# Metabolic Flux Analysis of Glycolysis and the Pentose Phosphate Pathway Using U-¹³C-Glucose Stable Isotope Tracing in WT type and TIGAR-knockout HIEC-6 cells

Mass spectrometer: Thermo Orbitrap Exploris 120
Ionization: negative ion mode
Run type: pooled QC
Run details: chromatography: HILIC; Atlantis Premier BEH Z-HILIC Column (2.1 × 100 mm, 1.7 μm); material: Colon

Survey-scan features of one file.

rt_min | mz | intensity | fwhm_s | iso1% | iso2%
5.57 | 228.957 | 2.8e5 | 2 | - | -
5.57 | 133.027 | 2.7e5 | 4 | - | -
5.57 | 286.926 | 2.7e5 | 2 | - | -
5.57 | 724.046 | 2.7e5 | 2 | - | -
5.57 | 161.022 | 2.6e5 | 4 | - | -
5.57 | 160.038 | 2.4e5 | 4 | - | -
5.57 | 118.016 | 2.2e5 | 4 | - | -
5.57 | 199.851 | 2.2e5 | 3 | - | -
5.57 | 730.524 | 2.1e5 | 1 | 69 | -
5.57 | 146.035 | 2.1e5 | 3 | - | -
5.57 | 144.031 | 2.0e5 | 3 | - | -
5.57 | 203.082 | 1.9e5 | 3 | - | -
5.57 | 667.506 | 1.9e5 | 2 | 60 | -
5.57 | 960.055 | 1.8e5 | 2 | 83 | -
5.57 | 854.972 | 1.8e5 | 2 | - | -
5.57 | 246.968 | 1.8e5 | 2 | - | -
5.57 | 708.000 | 1.7e5 | 2 | - | -
5.57 | 727.981 | 1.7e5 | 3 | - | -
5.57 | 726.030 | 1.7e5 | 3 | - | -
5.57 | 942.584 | 1.6e5 | 2 | 82 | -
5.57 | 735.036 | 1.6e5 | 2 | - | -
5.57 | 282.038 | 1.5e5 | 4 | - | -
5.57 | 961.559 | 1.5e5 | 3 | - | -
5.57 | 250.976 | 1.5e5 | 4 | - | -
5.57 | 92.013 | 1.4e5 | 3 | - | -
5.57 | 151.520 | 1.4e5 | 2 | - | -
5.57 | 330.992 | 1.4e5 | 3 | - | -
5.57 | 227.074 | 1.3e5 | 4 | - | -
5.57 | 688.065 | 1.3e5 | 4 | - | -
5.57 | 968.044 | 1.2e5 | 2 | - | -
5.57 | 741.513 | 1.2e5 | 2 | - | -
5.57 | 288.979 | 1.2e5 | 3 | - | -
5.57 | 176.890 | 1.2e5 | 4 | - | -
5.58 | 174.947 | 3.2e5 | 2 | - | -
5.58 | 743.996 | 2.2e5 | 3 | - | -
5.58 | 101.024 | 2.1e5 | 3 | - | -
5.58 | 842.015 | 1.8e5 | 2 | - | -
5.58 | 145.014 | 1.2e5 | 3 | - | -
5.58 | 121.016 | 1.9e5 | 4 | - | -
5.58 | 316.890 | 1.7e5 | 4 | 32 | -
